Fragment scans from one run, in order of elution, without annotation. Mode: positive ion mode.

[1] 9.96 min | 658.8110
81.0308 69 | 87.0427 54 | 115.0751 60 | 117.0894 50 | 175.1338 75 | 186.1244 59 | 215.1498 40 | 247.8313 100 | 273.1788 46 | 302.2094 36 | 313.1959 32 | 380.2528 56 | 389.2467 65 | 400.2650 42 | 409.2654 45 | 438.2877 62 | 447.2961 69 | 467.3109 39 | 467.8064 44 | 496.3253 53 | 525.3464 49 | 563.3688 32

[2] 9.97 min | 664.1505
81.0320 53 | 87.0442 59 | 117.0920 100 | 175.1332 53 | 186.1254 46 | 215.1443 55 | 244.1679 53 | 247.8301 43 | 267.1803 62 | 273.1858 41 | 306.2074 44 | 313.1989 47 | 363.9138 42 | 380.2438 45 | 389.2507 87 | 409.2654 62 | 438.2918 51 | 447.2936 72 | 505.3326 87 | 525.3520 65 | 563.3773 64 | 621.4167 78

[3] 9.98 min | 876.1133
117.0917 12 | 175.1289 13 | 215.1552 10 | 337.1040 20 | 682.1969 10 | 737.5026 13 | 821.0532 9 | 826.5526 10 | 849.5859 16 | 850.6125 9 | 855.6104 18 | 856.0943 26 | 856.5890 9 | 857.5846 12 | 872.1450 11 | 872.5779 100 | 873.0803 97 | 873.2687 13 | 873.5949 60 | 874.1054 38 | 874.5872 19 | 876.1207 40

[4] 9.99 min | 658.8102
81.0302 100 | 87.0432 34 | 117.0919 55 | 175.1327 47 | 186.1239 64 | 215.1453 43 | 233.1781 60 | 247.8288 56 | 248.1696 34 | 273.1852 47 | 325.8991 37 | 389.2470 69 | 409.2680 61 | 429.2864 30 | 438.2907 58 | 438.7959 30 | 447.2933 63 | 467.3077 77 | 496.3286 73 | 505.3322 52 | 563.3719 52 | 622.4117 31

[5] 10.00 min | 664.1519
81.0313 64 | 87.0430 49 | 99.0815 43 | 117.0911 90 | 157.1223 41 | 175.1340 60 | 186.1245 66 | 247.8306 90 | 267.1772 71 | 305.8676 51 | 313.1967 48 | 325.2192 56 | 380.2495 41 | 389.2500 52 | 438.2871 74 | 447.2905 100 | 467.3099 69 | 467.8108 53 | 496.3302 48 | 505.3345 68 | 563.3739 64 | 621.4169 94

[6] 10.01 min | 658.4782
81.0320 56 | 87.0415 52 | 99.0803 38 | 117.0906 100 | 157.1234 56 | 175.1377 37 | 186.1261 35 | 233.1731 34 | 244.1629 32 | 247.8299 66 | 248.1678 35 | 273.1870 32 | 380.2482 37 | 389.2515 42 | 409.2680 56 | 438.2913 37 | 438.7924 27 | 447.2933 74 | 467.3149 44 | 505.3347 48 | 525.3458 41 | 563.3826 30

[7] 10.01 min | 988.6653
87.0434 17 | 99.0798 6 | 175.1341 5 | 447.2928 5 | 505.3331 6 | 563.3789 5 | 621.4184 6 | 622.4222 4 | 679.4597 8 | 737.5007 8 | 795.5476 7 | 853.5807 7 | 854.6058 4 | 911.6332 5 | 965.6517 5 | 966.1621 9 | 966.6613 4 | 969.6714 4 | 984.7130 4 | 986.1909 19 | 986.6848 20 | 988.6625 100

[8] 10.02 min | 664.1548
81.0312 62 | 87.0439 44 | 99.0816 56 | 117.0914 100 | 175.1326 70 | 186.1273 43 | 244.1650 39 | 247.8320 83 | 273.1844 45 | 305.8732 55 | 344.9015 39 | 389.2498 70 | 409.2624 54 | 438.2896 52 | 438.7903 39 | 447.2951 66 | 467.3126 70 | 496.3323 42 | 505.3356 87 | 525.3483 46 | 563.3756 43 | 621.4199 67

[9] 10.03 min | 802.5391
87.0440 9 | 175.1375 7 | 233.1756 8 | 261.1701 10 | 263.1255 6 | 287.6888 6 | 319.2102 6 | 371.2382 8 | 398.9408 6 | 399.2306 7 | 431.2996 7 | 563.3749 6 | 667.4592 8 | 784.2116 10 | 799.2039 8 | 799.2422 8 | 799.5266 10 | 799.5616 8 | 799.9419 7 | 800.5510 30 | 800.8877 32 | 802.5381 100

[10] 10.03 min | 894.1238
87.0467 8 | 123.0498 7 | 141.0726 6 | 157.1215 16 | 200.1233 7 | 233.1780 10 | 235.1700 8 | 256.1639 7 | 287.1890 6 | 337.0962 6 | 403.7723 6 | 481.3365 8 | 556.8650 6 | 589.3792 7 | 783.8675 13 | 841.9058 7 | 842.2397 9 | 890.6415 9 | 891.1322 18 | 891.6398 29 | 892.1545 16 | 894.1243 100

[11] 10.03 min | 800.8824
81.0321 26 | 87.0430 55 | 203.1324 18 | 226.9440 20 | 229.1420 49 | 387.1862 16 | 526.3657 15 | 539.3423 19 | 640.4564 15 | 667.4797 18 | 667.8035 39 | 707.4736 17 | 736.8561 16 | 742.7669 16 | 772.0410 17 | 787.8640 19 | 796.5491 18 | 797.5413 16 | 797.5849 19 | 798.5213 17 | 799.2498 52 | 800.8930 100

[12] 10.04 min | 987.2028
81.0325 6 | 87.0435 14 | 99.0794 9 | 117.0892 10 | 175.1344 5 | 447.2958 7 | 505.3384 9 | 563.3716 9 | 621.4208 12 | 622.4163 7 | 679.4577 12 | 737.4984 14 | 738.5114 6 | 795.5460 12 | 796.5512 8 | 853.5859 10 | 965.6599 12 | 966.1615 9 | 966.6640 6 | 984.2241 12 | 984.7256 10 | 987.2042 100

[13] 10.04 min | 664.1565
81.0313 42 | 87.0446 48 | 99.0802 44 | 101.0968 41 | 117.0910 81 | 186.1236 47 | 215.1435 48 | 247.8326 55 | 267.1788 96 | 305.8704 51 | 331.2133 50 | 363.9121 42 | 389.2541 68 | 409.2701 66 | 438.2914 100 | 447.2953 80 | 467.3096 76 | 496.3305 58 | 505.3369 90 | 525.3527 46 | 563.3699 50 | 621.4172 67

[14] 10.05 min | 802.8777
87.0442 17 | 117.0903 9 | 145.0873 10 | 203.1330 8 | 226.9525 10 | 291.2159 7 | 510.3187 7 | 591.3734 9 | 667.4620 9 | 763.4817 9 | 771.5143 7 | 778.5763 7 | 783.8651 11 | 784.1983 9 | 787.2144 7 | 799.2256 7 | 799.5703 18 | 800.5537 32 | 800.8967 44 | 801.1965 21 | 801.2293 23 | 802.8741 100

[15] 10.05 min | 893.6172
83.0800 7 | 87.0436 6 | 115.0767 6 | 196.0573 7 | 305.2303 6 | 329.1879 8 | 337.0971 8 | 389.2523 6 | 429.2794 7 | 581.3104 7 | 591.3891 6 | 646.5789 6 | 668.4594 10 | 778.0659 7 | 783.5371 7 | 841.9257 10 | 844.9459 6 | 872.5862 6 | 890.6704 6 | 891.6471 49 | 891.7532 6 | 893.6262 100

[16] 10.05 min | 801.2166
87.0428 100 | 117.0884 38 | 119.0133 18 | 145.0891 17 | 233.1761 29 | 302.7238 20 | 326.8717 20 | 337.1115 49 | 365.1498 23 | 417.2585 21 | 438.7648 18 | 574.3785 21 | 766.1040 20 | 782.2972 19 | 783.8699 26 | 784.2117 21 | 787.5380 21 | 797.5568 18 | 798.9043 57 | 799.2261 25 | 799.5363 57 | 799.6307 18

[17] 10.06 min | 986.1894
81.0293 17 | 87.0440 45 | 117.0886 17 | 175.1334 27 | 447.2948 29 | 505.3360 42 | 563.3753 20 | 621.4195 22 | 679.4612 33 | 737.5010 37 | 795.5406 29 | 853.5930 35 | 911.6335 22 | 912.6273 23 | 965.6513 28 | 966.1629 44 | 966.6673 30 | 969.6545 32 | 970.6707 20 | 983.7073 19 | 984.2118 21 | 986.1890 100

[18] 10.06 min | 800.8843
81.0297 33 | 87.0415 65 | 99.0812 23 | 115.0774 23 | 117.0901 22 | 175.1345 30 | 186.1161 25 | 200.1252 35 | 203.1338 33 | 226.9526 20 | 256.1612 24 | 337.1133 21 | 340.2335 20 | 417.2509 30 | 438.8244 23 | 487.3227 21 | 496.3354 22 | 787.8910 21 | 797.5828 31 | 797.8456 23 | 799.2580 19 | 800.8895 100

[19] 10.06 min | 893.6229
117.0906 7 | 190.9094 4 | 273.1799 7 | 312.0284 5 | 331.2630 5 | 410.7940 5 | 587.5702 4 | 663.6208 6 | 682.8659 4 | 706.9382 5 | 733.2032 5 | 757.5169 5 | 795.9103 4 | 815.0434 6 | 816.0276 5 | 841.9319 7 | 890.1414 6 | 890.7130 6 | 891.1417 14 | 891.6483 15 | 891.7429 6 | 893.6177 100

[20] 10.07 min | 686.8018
87.0439 5 | 117.0931 15 | 157.1213 7 | 175.1322 9 | 190.8994 5 | 206.1467 4 | 215.1458 14 | 244.1626 6 | 273.1839 6 | 331.2224 7 | 337.1017 4 | 338.1094 5 | 438.2845 5 | 667.4539 37 | 667.7889 15 | 668.1249 11 | 668.4661 15 | 683.4323 8 | 684.4937 12 | 684.8120 7 | 685.1426 6 | 686.8000 100

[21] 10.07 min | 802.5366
81.0330 11 | 87.0430 9 | 145.0864 6 | 172.9746 5 | 186.1269 7 | 200.1181 9 | 337.1074 11 | 365.1485 12 | 505.3391 6 | 525.9503 6 | 627.8638 6 | 667.4506 5 | 757.2883 10 | 783.8825 10 | 784.2075 7 | 799.2109 9 | 799.5745 10 | 799.8876 9 | 800.5539 21 | 800.8825 19 | 800.9346 10 | 802.5407 100

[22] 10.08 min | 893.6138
87.0438 5 | 99.0797 8 | 157.1049 5 | 157.1237 7 | 189.0004 5 | 211.1665 5 | 264.1820 7 | 313.1975 5 | 547.3879 5 | 581.4111 7 | 602.9798 5 | 667.4540 10 | 689.7604 6 | 773.9181 6 | 784.2139 6 | 821.5960 7 | 823.5220 5 | 826.5531 5 | 841.5873 8 | 891.1416 7 | 891.6323 14 | 893.6142 100

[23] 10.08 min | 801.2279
87.0447 79 | 145.0874 15 | 175.1292 16 | 203.1281 16 | 287.1944 16 | 295.8565 23 | 337.1174 17 | 357.2452 14 | 371.2369 25 | 553.1296 12 | 667.7731 13 | 691.7742 14 | 696.2779 13 | 734.4999 13 | 783.8692 24 | 787.2004 16 | 797.6362 12 | 798.9114 20 | 799.2369 29 | 799.4964 20 | 799.5574 38 | 801.2260 100

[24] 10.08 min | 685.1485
117.0893 100 | 177.1186 28 | 215.1412 28 | 267.1795 40 | 273.1829 52 | 313.2041 34 | 337.1008 38 | 366.1375 39 | 367.1426 32 | 380.7546 30 | 406.2631 26 | 447.2997 35 | 543.3619 35 | 582.3918 37 | 621.4036 51 | 633.3110 26 | 667.7913 30 | 670.4477 34 | 670.9504 36 | 679.4723 48 | 680.8790 29 | 682.7701 30

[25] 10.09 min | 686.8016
81.0304 9 | 99.0829 6 | 117.0914 14 | 185.1156 5 | 215.1437 13 | 247.8289 8 | 305.2017 5 | 306.2105 7 | 388.2650 7 | 437.2808 7 | 447.2889 6 | 621.4290 5 | 667.4517 42 | 667.7878 23 | 668.1328 14 | 668.4666 8 | 684.4251 9 | 684.4781 13 | 684.8114 10 | 685.1534 13 | 686.7992 100

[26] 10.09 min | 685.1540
81.0252 41 | 101.0965 45 | 115.0747 58 | 117.0906 100 | 215.1479 41 | 233.1697 49 | 247.1619 49 | 247.8354 41 | 257.1629 36 | 267.1830 44 | 329.1984 48 | 338.1032 39 | 389.2620 56 | 621.4285 47 | 667.4559 65 | 671.1044 37 | 677.4424 51 | 679.4642 79 | 681.7534 46 | 682.2502 51 | 683.1846 38 | 683.4402 57

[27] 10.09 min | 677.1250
87.0450 4 | 100.0833 2 | 115.0729 5 | 135.0799 2 | 200.9149 3 | 229.1481 3 | 233.1747 3 | 247.8256 4 | 248.1676 2 | 267.1646 3 | 337.1046 58 | 338.1100 8 | 365.1353 100 | 366.1412 17 | 506.3441 2 | 607.3952 2 | 621.4288 2 | 631.3976 3 | 642.4421 2 | 675.4472 16 | 675.5013 3 | 677.1239 21

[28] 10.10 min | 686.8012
87.0432 8 | 99.0796 8 | 101.0963 4 | 115.0748 5 | 117.0898 7 | 157.1232 5 | 175.1340 7 | 267.1787 4 | 325.2122 5 | 344.9038 5 | 487.3339 7 | 505.3372 6 | 667.4561 6 | 667.7894 11 | 668.1359 8 | 679.4637 6 | 683.4445 6 | 683.9581 5 | 684.4638 7 | 684.8083 13 | 685.1577 11 | 686.8033 100

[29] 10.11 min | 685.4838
81.0308 55 | 99.0771 37 | 115.0776 52 | 117.0873 43 | 175.1335 54 | 186.1272 69 | 200.1225 70 | 235.1600 42 | 247.8351 48 | 267.1758 64 | 369.2339 34 | 438.2809 40 | 448.3065 40 | 554.3766 46 | 563.3690 48 | 667.0970 52 | 667.4556 73 | 667.7953 100 | 676.2436 37 | 683.4373 68 | 683.4686 57 | 683.9413 46

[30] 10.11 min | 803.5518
87.0435 28 | 101.0954 11 | 229.1505 11 | 233.1693 19 | 287.1871 13 | 719.2600 11 | 741.5308 10 | 767.4644 12 | 783.8755 11 | 784.1997 20 | 787.2035 11 | 799.5707 12 | 799.6077 13 | 800.4885 12 | 800.5475 65 | 800.8897 55 | 801.0226 11 | 801.2183 100 | 801.5624 61 | 801.6772 11 | 801.9049 27 | 803.5558 81

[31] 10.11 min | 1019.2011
115.0738 5 | 234.0288 7 | 255.1585 6 | 521.1792 4 | 701.5540 5 | 795.1443 6 | 851.5328 6 | 927.5994 5 | 931.6520 7 | 989.7027 14 | 990.1762 6 | 994.6854 6 | 995.5807 4 | 1015.2003 7 | 1015.7141 15 | 1016.2269 10 | 1016.7449 15 | 1017.0683 4 | 1017.2402 9 | 1017.5453 6 | 1017.6941 56 | 1019.2059 100

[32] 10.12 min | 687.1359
81.0314 7 | 87.0446 4 | 99.0776 5 | 117.0907 5 | 175.1293 3 | 186.1247 6 | 215.1459 11 | 247.8280 4 | 344.9026 4 | 496.8280 4 | 553.8685 4 | 621.4254 3 | 667.4483 7 | 667.7925 8 | 668.1055 4 | 679.8209 4 | 684.4769 5 | 684.8177 8 | 685.1323 4 | 685.4331 29 | 685.4818 12 | 687.1359 100

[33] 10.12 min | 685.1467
81.0310 45 | 117.0899 63 | 175.1351 78 | 186.1262 59 | 244.1650 30 | 268.1840 31 | 273.1862 38 | 286.8741 30 | 325.2152 49 | 337.1019 41 | 409.2753 34 | 466.7966 34 | 505.3379 32 | 525.8490 48 | 603.4080 38 | 648.7397 31 | 677.4290 36 | 679.4580 59 | 683.4467 34 | 685.1416 100

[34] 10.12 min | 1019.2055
81.0318 5 | 117.0889 11 | 175.1320 4 | 365.1349 5 | 429.2890 4 | 470.9048 4 | 787.5425 6 | 854.5882 5 | 989.7094 5 | 990.1745 7 | 990.6990 5 | 994.6754 5 | 995.1970 5 | 1015.1973 10 | 1015.5498 5 | 1015.7125 9 | 1016.1771 4 | 1016.2286 12 | 1016.7294 9 | 1017.2575 11 | 1017.6857 38 | 1019.2132 100

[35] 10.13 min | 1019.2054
87.0430 4 | 115.0767 5 | 117.0899 4 | 175.1353 6 | 337.1086 3 | 447.3049 3 | 505.3311 3 | 795.5437 4 | 851.5809 3 | 852.5565 3 | 911.6255 3 | 935.4265 3 | 989.6803 5 | 990.1728 5 | 990.7063 4 | 1015.2109 18 | 1015.7064 19 | 1016.2275 22 | 1016.7298 20 | 1017.2328 11 | 1017.6953 61 | 1019.2084 100

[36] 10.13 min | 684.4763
81.0306 52 | 87.0441 65 | 99.0810 49 | 117.0880 91 | 175.1330 82 | 185.1187 42 | 233.1683 47 | 244.1705 70 | 247.8302 100 | 248.1659 50 | 267.1804 58 | 337.0964 64 | 365.1338 43 | 367.1411 73 | 389.2522 45 | 409.2677 50 | 447.2897 53 | 505.3298 55 | 506.3399 48 | 621.4120 44 | 679.4660 88 | 684.4796 66

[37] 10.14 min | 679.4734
115.0754 4 | 117.0908 11 | 215.1449 5 | 247.8324 6 | 302.7103 6 | 337.1054 61 | 338.1058 10 | 365.1367 100 | 366.1420 26 | 389.2503 4 | 466.3055 4 | 563.3806 4 | 631.3986 4 | 675.4938 3 | 675.9479 4 | 676.1060 4 | 676.7909 21 | 677.1234 18 | 677.3558 5 | 677.4124 36 | 677.7800 7 | 679.4721 5

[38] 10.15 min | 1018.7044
87.0442 5 | 117.0922 4 | 389.2469 3 | 563.3817 4 | 631.3832 3 | 679.4660 3 | 738.5143 3 | 853.5793 2 | 853.6143 3 | 912.6309 3 | 931.1381 3 | 954.7850 2 | 977.0105 2 | 989.6725 3 | 995.1761 3 | 995.6728 2 | 1015.2299 7 | 1015.7172 13 | 1016.1050 3 | 1016.2284 15 | 1016.7204 9 | 1018.7057 100

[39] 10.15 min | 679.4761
87.0443 9 | 117.0894 9 | 233.1733 3 | 244.1693 3 | 247.1613 4 | 325.2029 3 | 337.1039 66 | 338.1099 9 | 365.1357 100 | 366.1412 28 | 367.1310 4 | 379.2393 4 | 389.2506 4 | 445.2744 3 | 487.3317 3 | 496.3237 3 | 631.4069 6 | 676.7911 19 | 677.1241 25 | 677.4114 19 | 677.4542 20 | 677.7905 9

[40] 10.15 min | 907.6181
87.0454 7 | 97.0612 6 | 135.1074 6 | 157.1247 18 | 235.1623 12 | 275.1722 6 | 337.1040 11 | 691.1127 6 | 725.1509 6 | 727.7861 6 | 735.4904 7 | 740.6575 5 | 833.9457 6 | 856.1177 6 | 884.5979 6 | 885.6260 10 | 903.1265 14 | 903.6204 17 | 904.6148 10 | 905.1311 26 | 905.6346 17 | 907.6161 100

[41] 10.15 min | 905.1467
203.1243 7 | 365.1307 7 | 388.2475 8 | 588.5623 7 | 689.4576 7 | 851.0970 7 | 851.5314 7 | 870.1950 8 | 873.5033 10 | 879.5992 9 | 884.6180 8 | 885.1079 17 | 885.6256 11 | 901.5956 57 | 901.7807 10 | 902.1022 100 | 902.2877 7 | 902.5330 7 | 902.6072 34 | 903.1171 44 | 903.6144 27 | 905.1470 35

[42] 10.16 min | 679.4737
81.0326 7 | 87.0455 5 | 99.0814 5 | 117.0939 5 | 157.1257 5 | 215.1454 5 | 233.1781 6 | 244.1639 5 | 247.8312 6 | 337.1049 42 | 338.1078 12 | 365.1377 100 | 366.1396 29 | 389.2507 7 | 447.2946 4 | 563.3750 5 | 621.4261 9 | 676.7869 19 | 677.1251 16 | 677.4109 23 | 677.4571 17 | 677.7908 12

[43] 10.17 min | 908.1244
87.0424 5 | 99.0798 6 | 157.1282 5 | 228.9564 6 | 273.2057 5 | 496.3293 6 | 736.8810 5 | 738.5648 6 | 739.5710 7 | 766.7133 6 | 811.3506 5 | 822.0312 6 | 855.5837 5 | 863.5598 5 | 864.5854 6 | 903.6586 7 | 904.6323 7 | 905.1301 11 | 905.6511 13 | 905.7213 5 | 906.1483 16 | 908.1171 100

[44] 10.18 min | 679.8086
81.0305 5 | 87.0446 5 | 99.0813 6 | 117.0907 10 | 175.1351 8 | 244.1677 5 | 247.8307 5 | 267.1812 5 | 273.1895 5 | 302.2072 5 | 337.1059 56 | 338.1117 14 | 365.1373 100 | 366.1409 20 | 367.1414 6 | 380.2491 4 | 389.2488 4 | 467.3126 5 | 676.7902 17 | 677.1244 22 | 677.4220 24 | 677.7771 5

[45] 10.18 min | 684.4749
81.0325 51 | 87.0440 100 | 99.0810 48 | 117.0903 87 | 118.0969 37 | 175.1330 57 | 186.1259 39 | 215.1438 36 | 244.1679 40 | 247.8338 37 | 267.1780 52 | 366.1410 39 | 367.1447 39 | 389.2576 66 | 409.7684 36 | 438.2890 37 | 438.7890 38 | 447.2875 49 | 554.8772 42 | 621.4172 62 | 679.4734 65 | 684.4648 67

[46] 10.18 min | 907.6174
117.0949 7 | 215.1707 9 | 235.1560 5 | 337.1098 9 | 429.2778 8 | 621.4293 6 | 759.5158 6 | 853.5662 6 | 864.4454 7 | 876.1857 7 | 884.6146 13 | 885.1119 9 | 885.6022 9 | 886.1354 8 | 903.1321 18 | 903.6367 13 | 904.0717 11 | 904.6433 6 | 905.1414 34 | 905.5626 11 | 905.6440 45 | 907.6160 100

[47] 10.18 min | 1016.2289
87.0442 38 | 145.0877 19 | 175.1329 14 | 203.1317 21 | 447.2966 14 | 505.3378 14 | 563.3837 28 | 678.4424 13 | 679.4615 22 | 737.5200 20 | 793.5392 15 | 795.5336 17 | 911.6149 13 | 966.1493 16 | 994.6962 16 | 995.2063 17 | 995.6823 19 | 1012.7530 14 | 1013.2355 13 | 1013.7724 18 | 1014.1874 14 | 1016.2312 100

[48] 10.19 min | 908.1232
87.0448 4 | 117.0907 4 | 157.1147 7 | 206.1370 5 | 337.1078 7 | 436.2962 4 | 441.3065 5 | 800.8539 3 | 863.5638 5 | 884.6079 5 | 885.1293 10 | 885.6046 8 | 903.5867 4 | 904.1317 4 | 904.6221 6 | 904.8483 4 | 905.1344 41 | 905.4203 5 | 905.5452 6 | 905.6349 24 | 906.1445 23 | 908.1221 100

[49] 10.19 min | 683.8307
81.0295 34 | 87.0452 91 | 117.0918 100 | 175.1315 57 | 186.1263 51 | 215.1432 52 | 233.1750 32 | 267.1773 57 | 306.2059 32 | 337.1047 47 | 365.1374 44 | 366.1364 73 | 367.1514 33 | 371.2427 39 | 380.2466 30 | 389.2538 37 | 447.2911 57 | 467.3138 47 | 505.3385 49 | 621.4201 54 | 679.4632 71 | 680.4680 43

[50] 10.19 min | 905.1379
87.0436 19 | 115.0785 11 | 157.1186 11 | 322.2774 12 | 338.1093 15 | 349.2620 11 | 587.5562 16 | 738.5901 11 | 740.5743 12 | 872.5631 14 | 878.5935 11 | 880.0950 11 | 884.6175 22 | 885.1191 21 | 901.3953 11 | 901.6006 76 | 902.1038 100 | 902.6019 55 | 902.7648 10 | 903.1298 79 | 903.6207 27 | 905.1364 56

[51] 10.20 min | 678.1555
81.0323 6 | 87.0450 6 | 117.0905 7 | 175.1325 4 | 206.1409 4 | 273.1854 4 | 302.2113 4 | 331.2110 4 | 331.2274 4 | 337.1041 33 | 338.1085 9 | 365.1347 100 | 366.1385 23 | 408.2634 4 | 409.2635 7 | 409.7679 4 | 467.3081 8 | 505.3436 4 | 551.3346 4 | 663.4377 4 | 675.4385 4 | 675.9507 8

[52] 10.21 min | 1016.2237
81.0301 10 | 87.0427 25 | 99.0774 8 | 117.0938 11 | 145.0850 11 | 200.1207 12 | 447.2916 15 | 563.3724 9 | 564.3817 10 | 621.4133 8 | 679.4648 12 | 795.5499 16 | 853.6003 10 | 931.1229 10 | 994.6830 15 | 995.1699 9 | 995.6805 13 | 996.1599 10 | 1012.7224 17 | 1013.7321 18 | 1014.2522 11 | 1016.2211 100

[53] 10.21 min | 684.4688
81.0300 46 | 87.0440 88 | 99.0798 48 | 117.0904 100 | 175.1323 74 | 215.1420 42 | 244.1682 53 | 247.8283 63 | 267.1776 74 | 273.1872 42 | 302.2051 44 | 305.8753 77 | 389.2523 70 | 409.2596 43 | 438.2841 58 | 447.2983 55 | 467.3140 45 | 563.3727 72 | 621.4185 54 | 622.4269 57 | 679.4653 97 | 684.4717 84

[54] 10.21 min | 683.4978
81.0312 88 | 87.0437 93 | 99.0790 40 | 117.0901 100 | 157.1239 43 | 175.1318 57 | 186.1250 41 | 233.1729 48 | 247.8298 89 | 267.1772 64 | 305.8707 48 | 306.2080 39 | 337.1005 45 | 365.1357 61 | 366.1408 65 | 389.2487 60 | 447.2893 65 | 467.3057 39 | 563.3881 49 | 621.4172 65 | 679.4654 58 | 680.4672 47

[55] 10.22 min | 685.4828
81.0304 44 | 87.0443 61 | 99.0801 64 | 117.0923 100 | 175.1326 59 | 186.1235 48 | 233.1745 67 | 244.1618 55 | 267.1779 62 | 305.8716 65 | 380.2477 68 | 389.2498 64 | 409.2657 55 | 438.2891 63 | 438.7933 52 | 447.2915 87 | 467.3080 58 | 505.3340 62 | 563.3708 48 | 621.4127 85 | 679.4649 91 | 680.4603 45

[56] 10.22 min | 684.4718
81.0311 54 | 87.0441 87 | 99.0810 46 | 117.0903 100 | 175.1326 58 | 186.1234 40 | 200.1232 40 | 233.1756 46 | 302.2100 36 | 305.8710 57 | 325.2197 38 | 331.2167 37 | 389.2484 39 | 438.2908 53 | 447.2930 83 | 505.3329 60 | 525.3544 37 | 563.3815 44 | 621.4189 47 | 679.4569 95 | 680.4710 37 | 684.4674 39

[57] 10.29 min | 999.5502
337.0257 1 | 337.1048 100 | 338.1082 19 | 339.1084 3 | 685.4380 13 | 686.4395 5 | 687.4473 1 | 996.6532 1 | 999.5449 3

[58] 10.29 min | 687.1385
81.0315 2 | 87.0436 2 | 99.0794 2 | 117.0910 3 | 186.1252 2 | 215.1470 2 | 247.8291 3 | 273.1848 2 | 305.8751 2 | 325.2197 2 | 389.2557 2 | 409.2703 2 | 447.2945 2 | 467.3106 2 | 496.3321 2 | 505.3367 2 | 621.4167 2 | 679.4682 4 | 680.4738 2 | 685.1510 4 | 685.4376 93 | 687.1385 100

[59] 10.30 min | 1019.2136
87.0450 2 | 117.0936 1 | 233.1730 1 | 389.2514 1 | 505.3416 2 | 679.4611 2 | 737.5057 1 | 738.5042 1 | 795.5463 2 | 853.6006 3 | 854.6046 1 | 911.6356 2 | 969.6712 1 | 970.6832 1 | 995.1970 2 | 1015.2094 4 | 1015.7202 3 | 1016.2276 10 | 1016.7343 12 | 1017.2366 7 | 1017.6833 17 | 1019.2125 100

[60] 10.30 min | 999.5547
117.0894 1 | 190.1663 1 | 224.1745 1 | 337.1062 100 | 337.3331 1 | 338.1087 24 | 339.1120 4 | 681.4774 1 | 685.3727 1 | 685.4439 14 | 685.6364 1 | 686.4438 7 | 687.4446 1 | 803.5623 2 | 839.0615 1 | 861.2766 1 | 918.9728 1 | 995.6710 2 | 996.3569 1

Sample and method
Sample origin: Homo sapiens
Mass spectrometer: maXis
Material: feces
Project: Danone fermentation study
Tags: fecal, fermentation, fermented foods
MassIVE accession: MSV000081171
